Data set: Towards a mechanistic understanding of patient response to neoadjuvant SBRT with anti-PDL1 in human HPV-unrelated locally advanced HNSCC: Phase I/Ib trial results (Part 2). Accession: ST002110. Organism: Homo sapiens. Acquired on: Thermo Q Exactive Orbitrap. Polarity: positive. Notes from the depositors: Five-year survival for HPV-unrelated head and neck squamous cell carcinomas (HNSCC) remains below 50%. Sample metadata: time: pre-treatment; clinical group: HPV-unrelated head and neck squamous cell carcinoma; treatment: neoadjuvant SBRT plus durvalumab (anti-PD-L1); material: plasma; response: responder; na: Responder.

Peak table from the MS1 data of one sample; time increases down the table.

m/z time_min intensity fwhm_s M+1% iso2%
162.998 1.41 1.0e5 20 - -
167.977 1.41 5.0e4 20 - -
88.004 1.41 3.7e4 3 - -
194.975 1.41 6.1e4 12 - -
335.018 1.41 5.8e4 44 - -
351.020 1.41 4.3e4 10 - -
139.963 1.41 3.4e4 22 - -
182.948 1.41 3.2e4 7 - -
187.133 1.41 3.2e4 3 - -
390.987 1.41 2.7e4 5 - -
171.138 1.41 2.7e4 8 - -
124.097 1.41 2.6e4 4 - -
209.153 1.41 2.6e4 7 - -
290.978 1.41 2.5e4 3 - -
101.011 1.42 3.8e4 7 - -
75.935 1.42 2.9e4 4 - -
153.936 1.42 4.3e4 37 - -
120.965 1.42 2.3e4 3 - -
192.976 1.43 8.0e4 11 - -
167.963 1.43 3.6e4 9 - -
288.004 1.43 3.3e4 17 - -
291.951 1.43 2.6e4 3 - -
208.191 1.43 2.2e4 3 - -
434.991 1.43 2.0e4 4 - -
97.514 1.44 6.5e4 27 - -
157.122 1.44 2.5e4 17 - -
109.022 1.44 6.2e4 23 - -
123.080 1.45 2.8e4 20 - -
152.939 1.45 1.4e5 42 - -
97.065 1.45 2.3e4 2 - -
154.936 1.46 5.1e4 39 - -
70.492 1.46 3.1e4 9 - -
332.916 1.47 3.0e4 4 - -
176.128 1.47 3.0e4 8 - -
238.952 1.47 2.8e4 2 - -
306.891 1.47 2.4e4 5 - -
352.017 1.47 2.3e4 3 - -
172.956 1.47 3.6e5 34 - -
104.107 1.47 2.7e5 14 - -
131.974 1.47 1.9e5 32 - -
